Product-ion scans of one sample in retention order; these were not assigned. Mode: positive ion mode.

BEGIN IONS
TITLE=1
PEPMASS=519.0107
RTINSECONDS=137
329.870 64
398.860 65
428.850 61
429.301 64
430.296 57
442.490 71
451.498 100
498.499 57
499.000 61
517.366 73
END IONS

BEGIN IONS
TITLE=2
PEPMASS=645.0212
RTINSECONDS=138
245.094 85
466.347 88
481.484 73
485.795 100
489.183 78
495.813 99
512.822 81
522.813 70
578.486 78
579.046 79
END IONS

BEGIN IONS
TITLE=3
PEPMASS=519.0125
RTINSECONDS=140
359.828 48
384.836 45
414.954 54
424.474 45
436.972 48
441.055 44
446.883 44
475.676 42
498.502 100
517.276 63
END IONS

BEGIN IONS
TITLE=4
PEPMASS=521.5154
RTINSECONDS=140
152.058 66
348.658 66
371.124 64
379.870 65
410.373 64
418.362 73
436.535 84
441.824 66
507.507 100
519.265 70
END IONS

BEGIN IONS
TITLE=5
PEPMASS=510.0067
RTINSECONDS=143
203.069 40
279.141 100
334.862 36
381.812 43
390.821 35
396.824 41
405.918 38
414.966 34
470.279 36
471.186 40
END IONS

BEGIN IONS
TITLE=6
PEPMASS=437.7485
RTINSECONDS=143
127.087 94
155.083 100
156.085 12
244.131 29
252.136 32
283.183 29
312.181 26
360.714 12
361.212 23
380.236 28
END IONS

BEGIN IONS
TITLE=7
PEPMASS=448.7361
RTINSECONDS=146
127.085 85
243.133 100
244.131 96
261.150 54
300.864 53
324.653 61
341.244 59
378.862 50
393.366 49
396.830 52
END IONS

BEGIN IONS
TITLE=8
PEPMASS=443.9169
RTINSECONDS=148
113.077 100
128.130 75
129.101 91
131.033 73
141.064 75
186.129 97
309.119 91
320.175 76
364.148 75
392.747 78
END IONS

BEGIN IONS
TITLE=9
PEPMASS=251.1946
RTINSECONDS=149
117.996 17
129.103 100
130.089 21
168.922 16
191.944 22
194.947 20
197.169 19
212.112 17
232.939 23
234.946 42
END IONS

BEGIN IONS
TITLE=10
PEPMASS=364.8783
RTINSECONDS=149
129.104 30
141.104 23
147.116 18
155.121 22
169.104 22
199.111 32
227.108 30
244.170 100
323.875 23
324.167 20
END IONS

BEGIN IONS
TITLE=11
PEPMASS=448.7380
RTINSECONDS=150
203.141 82
217.083 39
245.079 100
262.846 29
292.126 34
323.356 35
371.128 30
371.703 37
390.895 34
395.881 30
END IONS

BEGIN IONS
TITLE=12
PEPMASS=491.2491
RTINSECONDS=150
173.094 66
197.102 49
217.089 46
258.157 71
261.153 48
297.137 42
297.167 73
345.697 100
359.167 43
439.243 52
END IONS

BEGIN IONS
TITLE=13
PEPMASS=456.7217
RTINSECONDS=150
217.121 41
264.106 29
312.695 29
335.164 47
370.066 32
382.672 28
387.104 32
397.704 36
398.363 28
456.718 100
END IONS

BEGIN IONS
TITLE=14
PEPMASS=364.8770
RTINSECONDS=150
129.104 91
141.104 39
147.113 31
169.098 50
199.110 86
200.140 25
226.156 26
227.108 28
244.170 100
297.194 26
END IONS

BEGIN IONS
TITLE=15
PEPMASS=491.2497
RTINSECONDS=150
186.088 39
197.108 40
214.132 57
230.117 87
297.163 100
396.733 49
409.729 53
439.249 37
468.269 45
479.239 43
END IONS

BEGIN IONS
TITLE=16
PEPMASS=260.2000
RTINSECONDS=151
115.056 38
130.066 32
132.082 100
142.066 49
159.091 51
170.061 32
182.981 30
188.980 37
234.953 60
254.960 41
END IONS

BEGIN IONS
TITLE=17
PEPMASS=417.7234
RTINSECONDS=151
132.105 42
189.087 50
201.088 59
251.069 43
267.124 65
280.166 100
311.082 43
331.114 48
345.388 48
359.103 47
END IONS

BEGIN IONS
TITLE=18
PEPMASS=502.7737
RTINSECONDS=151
120.083 60
147.117 55
218.156 60
242.145 61
244.133 77
341.188 100
372.688 62
381.212 68
413.192 58
498.564 65
END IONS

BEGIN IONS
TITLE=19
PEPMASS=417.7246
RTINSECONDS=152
101.073 47
127.086 39
189.090 43
213.088 42
231.097 81
231.132 50
280.162 100
343.147 35
345.107 42
353.880 52
END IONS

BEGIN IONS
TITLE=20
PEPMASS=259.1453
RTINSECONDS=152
120.085 41
129.102 38
132.083 79
133.981 51
142.068 43
159.094 79
170.060 100
218.941 62
236.955 53
244.165 39
END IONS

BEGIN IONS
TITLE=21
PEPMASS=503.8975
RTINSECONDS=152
169.104 49
197.106 58
240.144 58
245.141 65
310.194 57
341.188 100
357.143 48
373.140 53
381.710 55
501.380 51
END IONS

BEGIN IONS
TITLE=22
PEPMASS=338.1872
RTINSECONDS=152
110.072 87
129.104 64
130.055 52
155.089 46
185.069 51
235.124 51
244.131 100
247.127 47
283.179 74
312.915 70
END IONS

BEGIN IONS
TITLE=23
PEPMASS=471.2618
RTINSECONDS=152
129.067 15
129.103 15
141.106 15
186.091 73
212.107 14
215.141 100
226.119 18
229.134 34
353.154 14
410.841 14
END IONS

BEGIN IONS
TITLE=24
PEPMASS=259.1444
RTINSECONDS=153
110.072 99
115.088 58
130.064 47
133.979 100
143.999 50
159.096 65
170.061 63
188.071 91
200.929 50
218.938 86
END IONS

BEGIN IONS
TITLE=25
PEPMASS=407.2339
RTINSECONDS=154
116.071 36
127.088 100
129.103 38
161.094 52
195.114 54
213.126 75
310.182 63
312.686 49
313.681 44
407.232 51
END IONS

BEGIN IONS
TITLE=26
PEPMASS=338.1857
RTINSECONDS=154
110.072 97
127.086 49
129.105 48
166.065 32
195.112 37
207.125 30
235.122 30
236.120 31
245.115 50
283.179 100
END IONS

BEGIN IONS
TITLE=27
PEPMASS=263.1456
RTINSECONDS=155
110.072 33
120.081 37
134.948 28
143.936 21
144.082 52
146.061 100
159.093 33
170.062 56
188.069 33
236.951 33
END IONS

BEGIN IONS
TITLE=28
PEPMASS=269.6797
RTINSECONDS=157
102.056 26
110.074 100
112.087 45
120.079 31
129.103 39
134.092 25
136.084 22
161.110 19
209.103 28
266.178 23
END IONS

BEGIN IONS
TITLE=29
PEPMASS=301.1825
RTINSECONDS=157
110.072 93
112.087 65
116.068 48
129.103 100
147.116 84
152.088 49
209.093 44
253.168 48
257.093 47
295.141 52
END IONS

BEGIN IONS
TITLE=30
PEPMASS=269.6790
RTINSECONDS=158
110.073 66
112.089 70
120.080 100
128.995 43
129.106 84
147.114 45
157.121 49
175.121 53
224.076 50
229.959 48
END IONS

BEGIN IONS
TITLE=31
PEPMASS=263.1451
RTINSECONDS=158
107.031 58
110.074 89
120.081 52
129.102 74
132.084 58
136.078 100
139.055 58
140.004 59
155.923 59
236.972 54
END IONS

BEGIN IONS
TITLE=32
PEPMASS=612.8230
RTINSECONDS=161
127.087 14
155.084 17
213.127 19
380.194 11
459.146 9
466.285 18
474.722 10
588.809 11
611.298 14
612.824 100
END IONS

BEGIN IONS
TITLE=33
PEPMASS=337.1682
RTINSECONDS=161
102.056 40
120.067 71
129.104 40
147.113 38
155.083 41
244.130 47
246.147 39
263.116 37
281.130 100
294.172 43
END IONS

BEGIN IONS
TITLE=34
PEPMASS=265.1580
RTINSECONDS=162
110.074 26
112.091 20
120.081 100
121.086 48
129.103 16
152.095 17
166.087 24
184.125 14
188.037 14
218.940 15
END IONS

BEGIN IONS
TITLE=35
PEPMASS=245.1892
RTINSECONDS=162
84.088 33
110.074 46
120.055 31
125.038 45
129.101 100
132.101 39
134.947 33
181.920 31
185.912 31
214.934 33
END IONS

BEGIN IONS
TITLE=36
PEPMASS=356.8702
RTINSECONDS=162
127.086 44
129.104 100
130.104 33
155.085 39
173.128 37
215.139 39
244.134 49
253.141 33
325.197 31
349.191 58
END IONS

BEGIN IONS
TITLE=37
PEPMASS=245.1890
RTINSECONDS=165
89.020 27
102.091 59
110.075 23
112.078 23
129.102 100
135.946 34
138.092 39
141.057 25
172.869 23
192.902 27
END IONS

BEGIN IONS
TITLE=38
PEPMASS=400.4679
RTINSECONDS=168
129.105 100
140.072 79
173.096 54
201.123 60
203.109 52
229.161 44
268.142 51
286.155 92
313.066 68
341.155 52
END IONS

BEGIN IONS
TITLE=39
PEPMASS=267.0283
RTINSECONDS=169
124.991 25
126.014 100
137.004 20
143.002 27
155.012 26
163.960 21
173.024 34
181.967 28
197.974 21
210.024 27
END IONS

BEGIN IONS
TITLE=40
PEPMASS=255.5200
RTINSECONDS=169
110.985 20
120.081 24
126.013 100
127.022 15
129.007 21
129.103 30
179.962 18
199.030 16
210.021 23
227.023 18
END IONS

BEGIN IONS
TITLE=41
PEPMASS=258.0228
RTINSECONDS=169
126.013 100
129.005 30
138.011 34
161.953 29
164.016 24
173.024 60
175.125 33
181.973 31
183.004 25
199.979 27
END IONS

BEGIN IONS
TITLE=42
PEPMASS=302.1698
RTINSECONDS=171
110.070 18
120.082 61
129.105 36
147.113 19
185.106 44
195.115 32
203.018 19
203.104 22
254.166 100
255.165 28
END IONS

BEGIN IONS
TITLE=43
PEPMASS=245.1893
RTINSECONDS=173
120.082 100
131.048 40
132.080 58
132.104 56
139.088 42
160.058 44
170.061 45
172.955 42
192.035 39
242.053 43
END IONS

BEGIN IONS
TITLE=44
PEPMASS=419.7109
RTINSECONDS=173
120.081 35
129.104 100
130.107 29
136.076 45
182.084 48
196.144 45
197.128 26
203.099 32
269.115 26
304.174 31
END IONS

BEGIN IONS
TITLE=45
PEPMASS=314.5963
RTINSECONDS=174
120.083 96
129.101 100
130.054 35
136.077 78
147.049 41
192.104 32
203.029 34
234.101 33
236.072 66
285.077 34
END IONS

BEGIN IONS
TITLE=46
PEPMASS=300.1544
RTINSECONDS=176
119.050 39
120.082 100
123.046 27
129.105 31
136.078 82
137.081 27
165.058 31
182.081 21
197.106 82
214.132 53
END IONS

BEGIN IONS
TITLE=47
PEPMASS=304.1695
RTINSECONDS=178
110.072 77
112.088 52
120.080 69
129.105 51
132.083 73
136.080 52
144.081 54
159.096 59
188.072 100
189.066 48
END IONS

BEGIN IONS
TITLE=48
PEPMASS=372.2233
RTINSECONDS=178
113.072 30
118.085 32
120.081 44
129.104 100
136.077 30
173.130 80
201.123 43
227.116 35
229.158 35
230.151 31
END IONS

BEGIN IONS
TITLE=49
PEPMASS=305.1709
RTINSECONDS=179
120.082 100
129.104 92
173.131 84
188.072 43
198.129 49
209.093 76
226.123 58
255.140 45
270.935 40
272.139 48
END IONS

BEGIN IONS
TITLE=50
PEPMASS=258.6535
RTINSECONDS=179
112.084 35
116.071 40
120.084 100
121.083 32
129.104 98
195.117 34
234.940 45
236.952 41
244.117 36
254.165 45
END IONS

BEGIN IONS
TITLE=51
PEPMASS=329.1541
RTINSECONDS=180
110.074 12
119.051 21
120.083 22
129.101 17
130.109 17
136.077 100
137.078 19
146.061 18
155.082 14
249.106 13
END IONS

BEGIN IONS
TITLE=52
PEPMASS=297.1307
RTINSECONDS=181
103.053 32
104.056 29
120.082 100
129.104 49
165.080 28
172.061 43
173.021 25
190.930 27
221.134 26
294.061 28
END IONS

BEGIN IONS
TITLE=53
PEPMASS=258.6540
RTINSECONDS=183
112.088 100
120.082 97
130.065 39
143.081 48
157.109 44
185.105 99
200.931 46
218.941 58
236.949 60
242.199 55
END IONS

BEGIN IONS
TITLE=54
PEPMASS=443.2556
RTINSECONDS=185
112.088 13
120.080 27
173.130 13
184.075 19
187.109 22
215.141 100
216.143 14
229.158 63
230.160 17
324.152 14
END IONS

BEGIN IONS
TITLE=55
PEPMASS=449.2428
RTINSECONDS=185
118.090 53
120.079 56
129.104 40
132.104 32
202.082 43
219.138 93
229.159 32
251.153 100
437.221 39
449.241 33
END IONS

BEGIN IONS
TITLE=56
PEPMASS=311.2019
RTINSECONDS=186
119.049 16
120.081 38
129.104 100
136.078 56
157.135 35
166.062 29
207.125 16
209.105 31
235.121 33
275.141 18
END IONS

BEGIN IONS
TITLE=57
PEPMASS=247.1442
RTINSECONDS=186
113.073 32
114.056 11
115.090 15
120.082 100
121.083 9
125.072 14
143.119 11
166.088 17
171.114 10
191.922 9
END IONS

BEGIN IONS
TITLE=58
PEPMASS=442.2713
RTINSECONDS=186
110.072 39
120.081 100
129.103 69
143.121 39
159.093 38
187.109 57
187.147 51
201.125 86
215.142 86
229.160 49
END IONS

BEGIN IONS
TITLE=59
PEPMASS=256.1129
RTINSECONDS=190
103.056 38
130.066 31
131.074 100
132.081 36
139.032 93
141.029 35
166.043 54
167.051 71
168.042 25
169.048 19
END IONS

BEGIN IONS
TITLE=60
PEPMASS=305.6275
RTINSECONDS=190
110.075 43
120.082 100
130.067 41
189.068 31
250.108 29
251.155 32
258.096 42
263.910 33
271.100 46
298.156 32
END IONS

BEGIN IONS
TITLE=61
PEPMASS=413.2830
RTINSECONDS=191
115.088 36
120.081 100
129.103 59
166.086 40
172.075 40
183.114 36
216.144 33
229.155 64
240.141 47
372.886 33
END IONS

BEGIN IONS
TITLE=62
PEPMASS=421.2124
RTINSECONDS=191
120.082 65
129.104 100
136.077 58
155.082 24
166.088 45
172.070 22
173.093 25
186.125 72
187.147 41
265.131 22
END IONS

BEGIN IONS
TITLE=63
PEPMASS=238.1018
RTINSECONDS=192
97.990 68
130.067 100
131.076 96
139.031 86
142.023 53
150.004 45
169.032 52
178.041 47
186.012 48
200.926 50
END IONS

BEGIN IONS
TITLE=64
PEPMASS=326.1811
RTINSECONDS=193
120.081 65
129.067 51
171.078 92
175.122 36
201.128 83
226.155 33
229.118 44
253.171 61
288.208 100
305.163 76
END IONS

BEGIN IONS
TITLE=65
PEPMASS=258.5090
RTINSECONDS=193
110.071 100
112.091 90
130.070 73
157.113 69
166.044 79
170.106 59
199.109 75
236.952 82
240.098 87
252.950 61
END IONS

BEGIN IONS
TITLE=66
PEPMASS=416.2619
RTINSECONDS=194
129.103 47
156.080 24
183.115 25
188.075 28
199.181 29
200.142 100
201.123 47
228.139 23
274.122 26
383.280 38
END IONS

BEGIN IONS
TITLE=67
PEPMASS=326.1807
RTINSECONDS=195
110.070 59
120.083 98
129.106 68
130.068 100
175.037 50
175.120 59
216.067 46
274.119 52
288.204 85
313.121 51
END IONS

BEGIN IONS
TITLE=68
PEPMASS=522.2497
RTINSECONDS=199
120.084 69
129.104 100
132.105 51
143.119 59
159.102 37
175.092 88
203.086 36
211.146 52
248.163 39
260.110 80
END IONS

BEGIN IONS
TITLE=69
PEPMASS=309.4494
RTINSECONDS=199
107.049 76
120.082 78
127.049 61
129.099 100
136.075 85
216.113 53
245.082 55
257.914 53
298.095 73
301.123 50
END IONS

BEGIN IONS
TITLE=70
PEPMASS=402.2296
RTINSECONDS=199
118.084 26
120.082 28
171.115 32
173.130 47
175.107 34
199.183 100
227.177 69
233.150 22
284.195 23
367.140 35
END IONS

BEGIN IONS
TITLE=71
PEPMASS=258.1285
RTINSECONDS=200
115.056 55
116.061 78
127.033 38
151.033 45
153.033 38
168.058 82
170.056 100
200.932 42
218.940 65
237.954 46
END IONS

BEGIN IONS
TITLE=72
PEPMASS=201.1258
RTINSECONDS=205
120.962 28
122.951 56
134.951 26
138.968 26
139.950 39
140.960 84
141.962 24
158.971 95
174.984 36
176.982 100
END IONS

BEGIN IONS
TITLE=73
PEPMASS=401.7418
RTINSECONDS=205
129.104 100
130.085 27
132.103 27
136.077 28
171.115 25
173.126 41
215.142 39
289.121 24
329.219 24
371.327 23
END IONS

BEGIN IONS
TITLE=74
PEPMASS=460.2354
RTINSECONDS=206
118.087 55
120.083 100
130.065 51
136.078 57
159.089 48
185.091 43
214.123 38
231.171 96
267.113 47
458.189 39
END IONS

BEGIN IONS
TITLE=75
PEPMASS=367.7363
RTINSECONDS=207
120.082 51
129.103 32
157.134 44
166.062 25
173.131 28
195.114 28
235.120 100
237.097 31
294.182 51
306.154 44
END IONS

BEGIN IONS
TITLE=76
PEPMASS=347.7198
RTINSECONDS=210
110.072 34
120.081 55
132.101 35
136.076 27
223.159 58
250.176 25
251.153 100
258.158 22
286.151 27
302.896 24
END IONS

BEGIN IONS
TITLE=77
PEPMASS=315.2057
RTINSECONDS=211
120.083 100
229.124 45
247.128 61
253.170 74
270.195 93
271.200 59
278.908 52
294.924 82
296.917 56
312.929 48
END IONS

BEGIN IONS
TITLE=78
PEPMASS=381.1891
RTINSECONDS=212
110.075 26
129.104 26
136.076 23
171.115 22
184.147 23
187.110 100
211.143 29
226.112 48
273.121 26
347.168 25
END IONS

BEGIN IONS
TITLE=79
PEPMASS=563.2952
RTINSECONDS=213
127.090 33
136.077 28
212.102 29
263.145 30
297.193 35
299.175 100
373.201 29
393.206 32
444.266 54
472.258 33
END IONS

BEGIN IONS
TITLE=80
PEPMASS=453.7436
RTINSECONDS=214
120.082 53
173.129 77
185.055 27
201.126 28
202.084 54
229.160 32
230.080 100
281.115 28
417.254 74
451.234 30
END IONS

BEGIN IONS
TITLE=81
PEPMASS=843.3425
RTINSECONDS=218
201.122 13
216.134 11
229.158 100
230.162 21
244.135 12
300.081 15
333.207 14
732.119 12
792.692 13
818.261 12
END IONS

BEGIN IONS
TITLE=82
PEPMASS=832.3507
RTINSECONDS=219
204.108 12
229.158 100
230.165 12
236.148 11
507.545 12
510.702 12
639.203 16
743.145 13
774.336 13
830.535 14
END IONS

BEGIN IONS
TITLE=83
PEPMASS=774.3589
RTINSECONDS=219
184.152 24
229.118 24
231.066 40
274.176 28
388.105 100
473.191 28
474.196 35
501.191 91
572.222 51
714.861 24
END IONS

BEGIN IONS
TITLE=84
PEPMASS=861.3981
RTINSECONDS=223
229.156 100
462.812 46
480.716 42
574.754 44
581.338 42
586.084 43
775.821 47
799.492 40
799.948 43
830.231 41
END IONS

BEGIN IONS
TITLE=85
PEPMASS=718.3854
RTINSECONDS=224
200.143 17
215.139 12
229.115 14
263.143 58
264.145 27
343.166 100
344.165 32
371.167 11
428.256 50
456.255 25
END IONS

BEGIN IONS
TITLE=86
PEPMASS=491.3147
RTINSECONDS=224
120.080 92
161.079 67
203.145 92
213.116 68
309.662 74
381.081 66
390.256 79
407.178 69
411.168 100
428.160 78
END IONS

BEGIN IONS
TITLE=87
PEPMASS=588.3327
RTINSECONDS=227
118.087 59
120.083 100
184.160 40
234.173 65
343.169 46
370.262 40
485.138 42
513.512 43
545.217 40
586.281 42
END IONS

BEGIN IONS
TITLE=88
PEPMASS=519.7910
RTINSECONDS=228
132.102 100
201.127 30
215.141 86
225.129 32
235.129 31
245.186 68
279.175 33
440.253 36
442.494 30
498.501 45
END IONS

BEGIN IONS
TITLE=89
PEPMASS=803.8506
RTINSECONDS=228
229.158 100
230.162 16
341.196 8
437.892 8
465.235 8
579.754 8
599.291 8
646.788 8
756.327 8
798.320 9
END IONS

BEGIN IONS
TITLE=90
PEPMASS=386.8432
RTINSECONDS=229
130.065 39
136.077 74
178.091 39
223.109 100
305.218 47
317.125 33
322.031 31
323.134 32
334.655 33
340.656 29
END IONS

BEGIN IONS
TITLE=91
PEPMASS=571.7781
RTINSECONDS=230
132.102 32
136.075 25
223.109 100
224.116 20
231.176 31
251.108 57
380.145 29
447.734 20
457.205 19
571.773 30
END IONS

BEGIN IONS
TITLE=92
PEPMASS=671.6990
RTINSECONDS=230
229.162 33
263.140 100
264.141 35
457.280 27
510.868 23
530.930 28
568.274 25
585.308 25
589.326 25
650.239 27
END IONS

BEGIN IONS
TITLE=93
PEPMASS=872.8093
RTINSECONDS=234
279.134 100
280.139 28
407.191 24
433.655 18
458.251 20
707.838 19
744.970 26
748.728 18
752.834 17
766.173 18
END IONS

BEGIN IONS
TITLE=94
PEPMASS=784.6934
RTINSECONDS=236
251.129 36
279.133 100
343.158 34
441.170 38
475.229 33
531.219 36
542.753 33
590.742 33
640.920 41
782.543 47
END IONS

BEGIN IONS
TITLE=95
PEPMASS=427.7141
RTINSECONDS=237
106.067 68
120.082 95
300.161 81
346.166 66
369.190 78
369.707 78
394.176 66
410.180 82
413.164 81
419.711 100
END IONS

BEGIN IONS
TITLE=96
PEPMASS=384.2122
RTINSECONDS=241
130.068 36
132.081 58
159.094 90
170.061 100
200.148 57
245.091 31
272.183 48
327.890 39
355.164 63
370.158 34
END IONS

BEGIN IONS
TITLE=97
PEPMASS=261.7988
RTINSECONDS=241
130.067 90
132.082 64
134.940 60
143.997 100
154.065 51
160.985 52
198.955 57
200.927 80
201.925 70
254.962 54
END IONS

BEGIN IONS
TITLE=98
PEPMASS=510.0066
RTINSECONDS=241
120.080 89
132.102 73
166.089 74
175.087 100
349.383 56
384.855 56
387.726 73
417.187 61
437.168 57
456.706 60
END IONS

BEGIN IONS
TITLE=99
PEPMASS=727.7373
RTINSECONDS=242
126.055 14
187.146 67
188.114 14
188.151 19
215.142 100
330.173 24
377.149 23
533.102 14
610.721 13
727.735 22
END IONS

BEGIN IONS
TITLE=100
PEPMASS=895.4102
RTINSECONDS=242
200.107 29
241.033 28
304.170 30
586.329 27
724.916 32
781.046 41
830.586 31
877.373 28
889.325 28
895.412 100
END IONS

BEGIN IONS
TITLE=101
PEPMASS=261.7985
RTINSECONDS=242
133.976 30
160.990 39
174.947 30
180.075 37
186.069 30
200.928 100
218.942 77
225.102 34
236.949 72
254.961 32
END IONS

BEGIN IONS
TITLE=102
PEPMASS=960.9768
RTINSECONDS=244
369.144 29
430.245 41
458.246 100
532.220 33
614.381 31
615.343 43
724.241 36
841.762 31
848.201 32
905.397 32
END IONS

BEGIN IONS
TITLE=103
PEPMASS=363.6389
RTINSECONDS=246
131.069 52
285.881 61
302.897 64
318.927 53
320.902 100
324.660 97
332.401 55
337.394 55
338.919 100
353.192 57
END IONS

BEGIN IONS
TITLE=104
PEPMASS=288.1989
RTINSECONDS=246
147.083 61
171.083 56
213.129 90
214.136 55
215.145 98
216.933 77
231.929 39
270.189 90
271.202 42
288.202 100
END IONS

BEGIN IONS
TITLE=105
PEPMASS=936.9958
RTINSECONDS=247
359.186 39
430.216 42
458.252 100
584.235 39
632.347 59
633.351 71
694.364 45
767.727 46
796.922 53
872.967 40
END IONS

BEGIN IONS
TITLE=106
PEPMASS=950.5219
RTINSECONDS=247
204.082 37
441.316 40
600.836 38
614.339 42
671.404 36
729.411 100
730.383 40
730.419 41
777.674 37
816.918 42
END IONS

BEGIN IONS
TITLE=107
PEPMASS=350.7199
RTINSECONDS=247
118.087 62
131.119 35
141.104 39
197.132 38
201.125 100
229.121 75
230.123 34
242.151 34
284.881 22
310.215 25
END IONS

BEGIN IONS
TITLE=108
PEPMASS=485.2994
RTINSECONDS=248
197.127 75
199.180 100
201.124 53
215.103 43
215.151 44
316.164 51
330.931 60
365.214 81
366.221 43
428.708 46
END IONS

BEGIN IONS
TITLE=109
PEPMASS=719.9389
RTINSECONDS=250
147.110 34
155.079 23
246.091 30
359.177 65
440.291 31
472.264 52
526.300 27
571.334 100
572.336 30
573.332 24
END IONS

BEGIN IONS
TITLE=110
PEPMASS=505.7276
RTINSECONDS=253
261.161 68
314.157 46
325.658 46
377.669 49
388.896 48
427.204 48
427.710 59
428.856 49
456.191 100
505.731 97
END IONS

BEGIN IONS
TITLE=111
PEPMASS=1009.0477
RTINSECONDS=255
177.062 32
212.147 30
279.137 100
698.834 29
727.415 29
780.423 33
818.107 31
886.686 40
915.938 31
937.481 29
END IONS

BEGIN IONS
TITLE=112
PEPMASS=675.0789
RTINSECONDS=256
243.143 55
263.146 56
435.804 63
474.254 75
475.885 59
503.786 59
553.170 54
553.320 63
586.392 65
643.420 100
END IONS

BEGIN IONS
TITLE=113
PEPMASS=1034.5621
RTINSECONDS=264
413.265 100
535.310 49
552.805 54
632.344 61
633.340 84
663.363 48
694.338 57
939.017 58
943.995 80
973.616 57
END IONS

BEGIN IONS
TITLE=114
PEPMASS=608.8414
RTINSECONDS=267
166.091 54
173.130 63
201.124 81
210.117 100
216.149 57
238.134 58
493.277 53
498.782 51
510.868 66
514.857 76
END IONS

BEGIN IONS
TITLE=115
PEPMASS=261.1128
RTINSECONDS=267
134.944 44
140.962 23
182.917 25
190.933 38
200.935 32
218.939 45
222.937 32
236.950 100
237.952 25
252.952 36
END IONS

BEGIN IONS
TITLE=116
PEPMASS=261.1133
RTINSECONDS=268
152.953 46
191.809 36
194.905 36
198.907 50
200.928 100
218.940 73
234.954 38
236.952 84
248.948 38
254.959 43
END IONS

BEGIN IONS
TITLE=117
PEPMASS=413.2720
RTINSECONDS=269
283.202 51
292.909 46
297.165 49
297.907 53
321.833 51
328.934 49
350.876 100
354.894 48
371.885 57
388.896 53
END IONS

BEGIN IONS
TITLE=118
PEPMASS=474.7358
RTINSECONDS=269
218.099 47
341.089 40
346.183 52
346.666 65
418.194 100
419.186 64
439.343 38
445.223 64
472.249 43
474.732 54
END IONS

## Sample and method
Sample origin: Homo sapiens
Acquired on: maXis
Study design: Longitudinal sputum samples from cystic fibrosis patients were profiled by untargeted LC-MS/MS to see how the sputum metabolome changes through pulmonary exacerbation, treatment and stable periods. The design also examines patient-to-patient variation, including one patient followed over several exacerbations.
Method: Bruker maXis qTOF, positive mode, LC-MS/MS
Material: sputum
Extract: ethyl acetate then methanol
Clinical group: cystic fibrosis
Project: CF Sputum Samples Exacerbation Longitudinal
